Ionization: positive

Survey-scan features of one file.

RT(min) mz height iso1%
11.84 545.372 4.3e1 -
11.84 140.996 1.7e1 -
11.85 158.000 2.0e1 -
11.86 336.260 5.0e1 -
11.86 454.282 4.9e1 -
11.86 130.967 1.7e1 -
11.86 507.261 3.6e1 -
11.86 115.964 2.5e1 -
11.87 904.498 2.3e1 48
11.87 143.960 2.3e1 -
11.88 113.963 4.1e1 -
11.88 111.520 2.9e1 -
11.90 616.441 2.2e1 -
11.91 545.374 5.8e1 -
11.91 184.985 2.9e1 -
11.91 546.368 2.3e1 -
11.92 497.334 4.9e1 -
11.92 491.135 1.4e1 -
11.92 100.013 1.4e1 -
11.93 141.957 3.7e1 -
11.93 157.997 2.0e1 -
11.93 165.986 1.3e1 -
11.94 507.266 5.3e1 -
11.94 471.237 3.5e1 -
11.94 434.233 3.0e1 -
11.96 465.249 1.4e1 -
11.97 158.963 4.5e1 -
11.97 904.510 1.6e1 -
11.97 529.240 1.3e1 -
11.97 261.222 4.9e1 -
11.98 415.220 5.2e1 -
11.98 139.986 4.5e1 -
11.98 438.360 1.6e1 -
11.98 660.470 1.3e1 -
11.99 572.425 4.7e1 -
11.99 498.390 4.2e1 -
11.99 616.452 3.2e1 -
11.99 143.961 2.9e1 -
11.99 115.962 2.3e1 -
11.99 489.138 2.2e1 -
11.99 455.370 1.9e1 -
12.00 446.305 2.2e1 -
12.01 322.287 2.9e1 -
12.02 512.406 3.1e1 -
12.02 459.320 2.2e1 -
12.02 393.311 1.7e1 -
12.02 467.346 3.7e1 -
12.02 533.356 2.9e1 -
12.02 158.007 2.3e1 -
12.02 130.007 1.4e1 -
12.03 542.414 2.2e1 -
12.04 366.313 7.4e1 -
12.04 423.323 6.5e1 -
12.04 184.982 3.4e1 -
12.04 394.338 3.4e1 -
12.04 511.374 2.3e1 -
12.04 904.509 1.9e1 -
12.05 291.255 6.1e1 -
12.05 467.352 4.0e1 -
12.05 545.377 3.8e1 -
12.05 111.517 3.5e1 -
12.05 110.017 3.5e1 -
12.06 158.962 4.3e1 -
12.06 381.332 3.7e1 -
12.06 469.385 2.7e1 -
12.06 546.376 2.2e1 -
12.07 485.373 4.2e1 -
12.07 143.957 3.1e1 -
12.08 411.341 3.0e1 -
12.08 446.301 2.4e1 -
12.08 140.994 2.4e1 -
12.09 402.287 4.7e1 -
12.09 165.982 1.5e1 -
12.10 110.014 2.8e1 -
12.11 425.356 3.8e1 -
12.11 322.295 2.5e1 -
12.12 297.137 2.0e1 -
12.13 415.291 6.2e1 -
12.13 313.240 5.9e1 -
12.13 111.521 2.8e1 -
12.15 277.180 6.5e1 -
12.16 143.961 2.9e1 -
12.16 393.319 2.6e1 -
12.16 489.133 1.3e1 -
12.17 394.347 4.3e1 -
12.17 186.965 3.6e1 -
12.17 459.324 2.4e1 -
12.17 145.954 1.6e1 -
12.17 327.253 1.4e1 -
12.18 518.311 2.5e1 -
12.19 349.290 4.9e1 -
12.19 115.967 2.8e1 -
12.19 112.518 2.0e1 -
12.19 157.998 1.5e1 -
12.19 350.313 3.9e1 -
12.19 130.965 1.4e1 -
12.20 580.283 4.0e1 -
12.21 597.295 5.0e1 -
12.21 438.368 2.7e1 -
12.21 240.101 2.2e1 -
12.22 115.962 2.9e1 -
12.22 327.240 1.9e1 -
12.23 371.276 3.6e1 -
12.24 111.518 2.9e1 -
12.24 544.328 1.5e1 -
12.24 275.631 1.4e1 -
12.24 553.275 1.3e1 -
12.24 597.289 4.3e1 -
12.24 141.956 3.5e1 -
12.24 158.005 2.1e1 -
12.25 145.952 1.8e1 -
12.25 276.626 1.4e1 -
12.26 532.365 1.6e1 -
12.29 357.285 1.5e1 -
12.30 130.964 1.6e1 -
12.30 433.226 5.0e1 -
12.31 412.208 1.4e1 -
12.32 415.215 4.3e1 -
12.32 184.987 3.6e1 -
12.32 394.339 2.3e1 -
12.32 424.354 1.3e1 -
12.33 141.959 3.8e1 -
12.33 143.962 3.2e1 -
12.33 261.225 2.5e1 -
12.34 556.420 1.6e1 -
12.35 158.963 4.3e1 -
12.35 186.966 3.5e1 -
12.35 128.950 2.1e1 -
12.39 158.958 3.8e1 -
12.39 223.985 1.5e1 -
12.40 184.983 4.5e1 -
12.40 140.992 2.6e1 -
12.41 158.002 2.1e1 -
12.41 113.963 3.9e1 -
12.42 130.962 1.4e1 -
12.43 481.304 3.2e1 -
12.44 110.016 3.3e1 -
12.44 155.001 1.4e1 -
12.46 113.012 2.7e1 -
12.46 156.989 1.4e1 -
12.46 337.270 1.4e1 -
12.46 512.406 2.7e1 -
12.48 141.991 1.9e1 -
12.48 165.985 1.7e1 -
12.50 141.961 3.9e1 -
12.50 184.986 3.3e1 -
12.50 100.009 1.6e1 -
12.51 115.965 2.8e1 -
12.52 289.626 1.4e1 -
12.53 139.990 4.8e1 -
12.53 556.425 2.4e1 -
12.56 140.997 3.0e1 -
12.56 468.379 2.4e1 -
12.56 158.002 1.8e1 -
12.56 243.884 1.8e1 -
12.56 241.879 1.7e1 -
12.57 141.965 5.9e1 -
12.57 143.961 3.3e1 -
12.57 149.023 3.1e1 -
12.57 289.633 1.9e1 -
12.57 512.405 3.6e1 -
12.57 184.981 3.6e1 -
12.57 117.957 1.9e1 -
12.59 149.020 2.9e1 -
12.59 113.015 2.6e1 15
12.60 451.364 1.5e1 -
12.61 424.348 1.6e1 -
12.62 158.962 4.2e1 -
12.62 517.361 2.5e1 -
12.63 561.390 1.7e1 -
12.63 128.948 1.4e1 -
12.63 241.883 1.6e1 -
12.64 149.023 3.2e1 -
12.64 165.984 1.6e1 -
12.64 513.416 1.5e1 -
12.65 112.516 2.6e1 -
12.65 496.407 2.2e1 -
12.67 110.017 2.9e1 -
12.68 145.954 1.6e1 -
12.68 468.378 3.6e1 -
12.69 438.373 1.8e1 -
12.70 115.961 2.0e1 -
12.71 139.988 6.2e1 -
12.71 473.338 4.9e1 -
12.71 433.229 1.6e1 -
12.72 184.984 4.9e1 -
12.72 140.991 3.4e1 -
12.72 142.991 1.6e1 -
12.73 143.959 4.4e1 -
12.73 158.961 3.7e1 -
12.73 100.009 1.7e1 -
12.74 588.359 2.9e1 -
12.74 469.387 1.6e1 -
12.75 407.330 2.7e1 -
12.76 429.314 6.4e1 -
12.76 241.881 2.5e1 -
12.76 363.308 2.0e1 -
12.76 438.365 1.9e1 -
12.77 546.311 2.4e1 -
12.77 157.999 1.8e1 -
